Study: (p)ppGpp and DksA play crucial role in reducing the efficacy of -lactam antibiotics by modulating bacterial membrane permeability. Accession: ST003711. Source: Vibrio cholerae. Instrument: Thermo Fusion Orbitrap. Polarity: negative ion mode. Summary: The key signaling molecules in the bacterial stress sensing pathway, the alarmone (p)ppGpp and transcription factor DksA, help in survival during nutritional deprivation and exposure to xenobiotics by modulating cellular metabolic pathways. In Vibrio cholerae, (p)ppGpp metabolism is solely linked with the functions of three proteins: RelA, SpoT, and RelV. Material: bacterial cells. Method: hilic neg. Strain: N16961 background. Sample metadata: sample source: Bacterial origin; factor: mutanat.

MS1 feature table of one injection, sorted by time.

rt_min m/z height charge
5.43 362.8982 8.1e3 -
5.43 260.9804 7.5e3 -
5.43 315.1676 7.3e3 -
5.43 435.2698 6.3e3 -
5.43 314.1724 5.9e3 -
5.43 477.7943 5.5e3 -
5.46 237.0915 4.9e4 -
5.46 242.0519 3.7e4 -
5.46 146.0821 2.7e4 -
5.46 500.6579 1.2e4 -
5.46 150.0018 1.0e4 -
5.46 222.0620 9.2e3 -
5.46 345.1783 8.4e3 -
5.46 282.8089 8.3e3 -
5.46 364.8953 8.3e3 -
5.46 240.9524 7.7e3 -
5.46 429.2355 5.8e3 -
5.46 290.9626 5.7e3 -
5.46 175.0724 5.5e3 -
5.49 113.0243 5.6e4 -
5.49 143.0348 5.5e4 -
5.49 214.0488 4.2e4 -
5.49 239.0773 4.0e4 -
5.49 360.1302 3.1e4 -
5.49 225.0617 3.0e4 -
5.49 131.0348 2.9e4 -
5.49 295.0672 2.5e4 -
5.49 188.9362 1.9e4 -
5.49 379.2313 1.8e4 -
5.49 200.0331 1.8e4 -
5.49 196.0727 1.7e4 -
5.49 296.1353 1.6e4 -
5.49 359.1197 1.4e4 -
5.49 191.0560 1.4e4 -
5.49 198.0748 1.4e4 -
5.49 212.9808 1.1e4 -
5.49 264.0281 1.1e4 -
5.49 337.0544 8.4e3 -
5.49 420.2507 8.4e3 -
5.49 238.0254 8.0e3 -
5.49 190.9333 7.9e3 -
5.49 117.0685 7.7e3 -
5.49 314.8851 7.6e3 -
5.49 401.8646 7.3e3 -
5.49 367.1056 6.9e3 -
5.49 230.9235 6.6e3 -
5.49 112.0232 6.0e3 -
5.49 184.0591 5.1e3 -
5.49 328.9006 4.9e3 -
5.52 278.0438 2.5e4 -
5.52 232.9755 2.0e4 -
5.52 499.6499 1.3e4 -
5.52 297.0829 9.6e3 -
5.52 134.0280 9.5e3 -
5.52 329.9291 9.0e3 -
5.52 218.0226 8.9e3 -
5.52 125.0242 6.3e3 -
5.55 115.0592 4.8e4 -
5.55 253.9993 3.8e4 1
5.55 213.1245 1.2e4 -
5.55 509.6630 1.2e4 -
5.55 403.8618 9.8e3 -
5.55 508.6552 7.7e3 -
5.55 216.0514 7.5e3 -
5.55 436.7289 7.2e3 -
5.55 262.0699 7.0e3 -
5.55 213.0172 6.9e3 -
5.55 311.9580 5.9e3 -
5.55 338.8172 5.4e3 -
5.57 218.0671 1.9e4 -
5.57 405.2469 1.8e4 1
5.57 327.9319 1.2e4 -
5.57 172.9622 1.2e4 -
5.57 231.0148 8.3e3 -
5.57 212.9339 7.1e3 -
5.57 288.8637 6.3e3 -
5.57 117.0347 6.0e3 -
5.57 326.8851 5.0e3 -
5.57 306.8535 5.0e3 -
5.57 360.7993 4.9e3 -
5.60 318.9759 3.9e4 -
5.60 380.2250 3.3e4 1
5.60 203.1037 2.4e4 -
5.60 212.0331 2.0e4 -
5.60 320.9731 1.4e4 -
5.60 143.9784 1.2e4 -
5.60 468.8381 1.2e4 -
5.60 343.0204 1.1e4 -
5.60 187.9886 9.2e3 -
5.60 542.7710 7.6e3 -
5.60 151.0399 6.8e3 -
5.60 252.9523 6.8e3 -
5.60 74.0326 6.5e3 -
5.63 134.9433 2.3e4 -
5.63 392.9086 1.3e4 -
5.63 303.0020 1.1e4 -
5.63 526.7968 8.6e3 -
5.63 136.8627 8.5e3 -
5.63 256.1556 7.9e3 -
5.63 394.9055 7.8e3 -
5.63 196.0591 7.6e3 -
5.63 198.0174 7.5e3 -
5.63 276.9885 7.1e3 -
5.63 450.8671 7.0e3 -
5.63 103.0399 6.4e3 -
5.63 159.9922 5.3e3 -
5.63 382.8864 4.9e3 -
5.66 279.0391 4.4e4 -
5.66 201.8020 3.3e4 -
5.66 274.0934 1.2e4 -
5.66 203.0231 9.6e3 -
5.66 166.8331 9.4e3 -
5.66 202.0263 7.8e3 -
5.66 391.0212 7.7e3 -
5.66 401.2045 7.5e3 -
5.66 296.7598 6.0e3 -
5.66 302.0664 5.9e3 -
5.66 362.7964 5.8e3 -
5.69 236.9714 1.3e4 -
5.69 170.9111 8.3e3 -
5.69 194.9557 7.6e3 -
5.69 372.6897 6.7e3 -
5.72 136.8916 5.8e4 -
5.72 220.9711 5.8e4 -
5.72 98.9667 5.6e4 -
5.72 145.0141 4.7e4 -
5.72 267.0737 4.5e4 -
5.72 532.2628 3.3e4 1
5.72 234.9759 3.1e4 -
5.72 155.8655 2.9e4 -
5.72 227.0329 2.7e4 -
5.72 185.0455 2.3e4 -
5.72 222.9681 2.3e4 -
5.72 192.9586 2.2e4 -
5.72 244.0828 2.2e4 -
5.72 96.9219 2.1e4 -
5.72 257.8193 2.0e4 -
5.72 170.0458 1.7e4 -
5.72 255.8222 1.7e4 -
5.72 165.0405 1.7e4 -
5.72 193.8156 1.6e4 -
5.72 135.8947 1.5e4 -
5.72 275.0541 1.5e4 -
5.72 310.9944 1.5e4 -
5.72 161.8422 1.4e4 -
5.72 542.5152 1.3e4 -
5.72 482.5594 1.3e4 -
5.72 303.0504 1.3e4 -
5.72 540.5181 1.0e4 -
5.72 168.9141 1.0e4 -
5.72 556.7877 9.8e3 -
5.72 229.0299 9.4e3 -
5.72 524.5448 8.2e3 -
5.72 219.8554 7.5e3 -
5.72 221.8524 7.5e3 -
5.72 117.0555 7.4e3 -
5.72 231.9786 6.8e3 -
5.72 132.9000 6.5e3 -
5.72 357.0894 6.4e3 -
5.72 690.3810 6.4e3 -
5.72 176.9810 6.3e3 -
5.72 374.6870 6.2e3 -
5.72 404.6324 6.0e3 -
5.72 431.2150 5.9e3 -
5.72 388.6638 5.7e3 -
5.72 210.9316 5.4e3 -
5.75 116.9723 4.3e4 -
5.75 461.2256 2.1e4 -
5.75 155.0461 8.3e3 -
5.75 314.9802 8.0e3 -
5.75 238.8011 7.3e3 -
5.75 298.7570 7.1e3 -
5.75 238.9941 6.4e3 -
5.75 286.8901 6.2e3 -
5.75 295.0204 6.1e3 -
5.75 470.6094 5.7e3 -
5.75 306.7702 5.4e3 -
5.75 176.8433 5.1e3 -
5.78 192.0877 3.2e4 -
5.78 114.0195 2.4e4 -
5.78 144.9732 2.4e4 -
5.78 330.1673 1.7e4 -
5.78 285.9295 1.6e4 -
5.78 254.9681 1.0e4 -
5.78 314.7310 9.6e3 -
5.78 209.0667 7.8e3 -
5.78 125.0355 7.7e3 -
5.78 402.2724 7.6e3 -
5.78 247.9735 7.2e3 -
5.78 137.9178 7.2e3 -
5.78 240.7983 6.9e3 -
5.78 335.0389 6.7e3 -
5.78 342.2513 6.5e3 -
5.78 269.9556 6.3e3 -
5.78 312.9916 6.0e3 -
5.78 328.8175 5.1e3 -
5.81 261.0552 2.7e4 -
5.81 97.0657 9.9e3 -
5.81 312.7338 7.7e3 -
5.81 143.0210 6.0e3 -
5.81 364.1001 6.0e3 -
5.81 85.0041 5.1e3 -
5.81 157.0505 5.1e3 -
5.84 188.9362 2.3e4 -
5.84 218.0671 1.9e4 -
5.84 212.9808 1.5e4 -
5.84 360.1778 1.2e4 -
5.84 132.9945 8.9e3 -
5.84 93.0092 7.2e3 -
5.84 472.2416 6.4e3 -
5.84 262.8457 6.3e3 -
5.84 310.9346 5.4e3 -
5.87 173.0091 2.7e4 -
5.87 145.0505 2.5e4 -
5.87 200.0565 2.0e4 -
5.87 174.9924 1.2e4 -
5.87 276.9886 1.2e4 -
5.87 417.5714 1.1e4 -
5.87 427.2201 9.1e3 -
5.87 270.8588 9.0e3 -
5.87 392.7681 7.5e3 -
5.87 331.0108 7.3e3 -
5.87 344.7913 6.7e3 -
5.87 294.9032 6.6e3 -
5.87 439.5846 6.6e3 -
5.87 338.7755 6.6e3 -
5.87 246.8142 6.4e3 -
5.87 170.8332 6.1e3 -
5.87 322.7442 6.0e3 -
5.87 320.7468 5.9e3 -
5.87 211.1340 5.6e3 -
5.87 352.8619 5.5e3 -
5.87 278.9294 5.4e3 -
5.87 488.2365 5.2e3 -
5.87 272.8564 5.1e3 -
5.87 376.7941 5.1e3 -
5.90 784.1503 3.8e4 1
5.90 205.0830 2.9e4 -
5.90 130.0509 2.8e4 -
5.90 346.1622 2.1e4 -
5.90 316.1516 2.1e4 -
5.90 156.0302 1.9e4 -
5.90 189.0880 1.8e4 -
5.90 118.9693 1.7e4 -
5.90 215.9368 1.5e4 -
5.90 320.8328 1.0e4 -
5.90 277.0865 9.4e3 -
5.90 295.0338 9.0e3 -
5.90 301.1519 7.4e3 -
5.90 158.0457 6.9e3 -
5.90 368.8358 6.3e3 -
5.90 384.8670 6.2e3 -
5.90 403.1838 6.2e3 -
5.90 215.0099 6.2e3 -
5.90 387.1888 6.0e3 -
5.90 112.0402 5.1e3 -
5.90 540.0544 5.1e3 -
5.93 244.9028 3.9e4 -
5.93 132.9963 2.7e4 -
5.93 318.8354 1.9e4 -
5.93 133.0316 1.9e4 -
5.93 206.9468 1.3e4 -
5.93 374.0873 1.3e4 -
5.93 302.1360 1.2e4 -
5.93 252.9734 1.1e4 -
5.93 808.1195 1.1e4 -
5.93 302.8615 8.9e3 -
5.93 390.9532 8.0e3 -
5.93 171.0661 7.9e3 -
5.93 216.0990 7.4e3 -
5.93 254.9317 6.2e3 -
5.93 245.0781 5.6e3 -
5.96 289.0180 4.1e4 -
5.96 352.9971 3.9e4 -
5.96 186.0174 3.5e4 -
5.96 766.1084 3.1e4 1
5.96 268.9473 2.9e4 -
5.96 354.9940 2.4e4 -
5.96 425.5691 2.3e4 -
5.96 356.9928 1.8e4 -
5.96 132.9985 1.6e4 -
5.96 539.2657 1.4e4 -
5.96 436.2072 1.3e4 -
5.96 590.0800 7.2e3 -
5.96 337.0444 7.2e3 -
5.99 257.9345 4.0e4 -
5.99 132.6068 2.2e4 -
5.99 373.1731 2.1e4 -
5.99 133.4232 2.1e4 -
5.99 241.9606 1.8e4 -
5.99 332.1465 1.0e4 -
6.02 308.9922 5.6e4 -
6.02 191.0673 5.4e4 -
6.02 281.9789 4.5e4 -
6.02 596.0206 4.2e4 -
6.02 72.9929 3.9e4 -
6.02 538.0463 3.8e4 -
6.02 132.9948 3.5e4 -
6.02 234.0620 2.5e4 -
6.02 204.0045 2.2e4 -
6.02 243.0625 2.1e4 -
6.02 133.0000 2.0e4 -
6.02 133.0283 2.0e4 -
6.02 221.9756 2.0e4 -
6.02 500.0904 1.9e4 -
6.02 374.0629 1.8e4 -
6.02 337.0633 1.6e4 -
6.02 378.0977 1.6e4 -
6.02 133.0301 1.5e4 -
6.02 399.0465 1.5e4 -
6.02 357.2510 1.4e4 -
6.02 259.9317 1.1e4 -
6.02 163.0247 1.1e4 -
6.02 274.0683 1.0e4 -
6.02 351.9977 9.5e3 -
6.02 132.9238 8.5e3 -
6.02 161.0567 7.4e3 -
6.05 644.0306 5.5e4 -
6.05 293.0993 5.2e4 -
6.05 373.1002 4.2e4 -
6.05 791.0843 3.4e4 -
6.05 145.5772 3.4e4 -
6.05 146.5166 3.3e4 -
6.05 183.9707 3.3e4 -
6.05 146.0623 3.3e4 -
6.05 146.0283 2.3e4 -
6.05 146.0639 1.9e4 -
6.05 318.1309 1.9e4 -
6.05 278.0883 1.8e4 -
6.05 321.0496 1.8e4 -
6.05 516.0541 1.7e4 -
6.05 246.1097 1.6e4 -
6.05 175.0247 1.4e4 -
6.05 181.9859 1.3e4 -
6.05 112.9371 1.2e4 -
6.05 512.5738 1.2e4 -
6.05 255.1101 1.0e4 -
6.05 267.9634 8.1e3 -
6.05 125.8996 7.1e3 -
6.08 455.0975 4.6e4 -
6.08 228.0516 4.0e4 -
6.08 523.1685 3.6e4 -
6.08 228.0489 3.4e4 -
6.08 380.0948 3.3e4 -
6.08 134.8646 3.2e4 -
6.08 245.9713 3.0e4 -
6.08 389.0790 2.7e4 -
6.08 123.9020 2.6e4 -
6.08 406.5430 2.3e4 -
6.08 282.1198 2.3e4 -
6.08 244.0139 2.2e4 -
6.08 134.8660 2.2e4 -
6.08 260.0890 2.0e4 -
6.08 205.0831 1.9e4 -
6.08 725.1175 1.8e4 -
6.08 288.1203 1.8e4 -
6.08 215.1037 1.8e4 -
6.08 541.0246 1.5e4 -
6.08 186.0408 1.5e4 -
6.08 136.8631 1.5e4 -
6.08 156.0665 1.4e4 -
6.08 230.0074 1.4e4 -
6.08 374.1570 1.3e4 -
6.08 195.0510 1.3e4 -
6.08 261.9869 1.2e4 -
6.08 470.0818 1.2e4 -
6.08 208.0017 1.2e4 -
6.08 192.9907 1.1e4 -
6.08 99.0083 1.0e4 -
6.08 344.1466 1.0e4 -
6.08 185.9998 9.8e3 -
6.08 214.0333 9.8e3 -
6.08 224.0677 9.3e3 -
6.08 416.1790 8.9e3 -
6.08 185.0932 8.0e3 -
6.08 139.0399 7.1e3 -
6.08 125.0243 5.9e3 -
6.11 316.0441 5.8e4 -
6.11 330.0611 5.6e4 -
6.11 205.0354 3.6e4 -
6.11 98.9557 3.2e4 -
6.11 344.0403 3.2e4 -
6.11 231.0987 2.9e4 -
6.11 526.1182 2.5e4 -
6.11 274.1046 2.3e4 -
6.11 493.1093 2.3e4 -
6.11 574.0598 2.0e4 -
6.11 531.0648 1.9e4 -
6.11 146.0225 1.6e4 -
6.11 562.0950 1.6e4 -
6.11 110.9851 1.6e4 -
6.11 445.1946 1.5e4 -
6.11 145.0141 1.5e4 -
6.11 256.0230 1.5e4 -
6.11 185.0568 1.2e4 -
6.11 203.0674 1.2e4 -
6.11 175.0724 1.1e4 -
6.11 321.0877 1.0e4 -
6.11 477.1135 8.1e3 -
6.13 343.0500 5.0e4 -
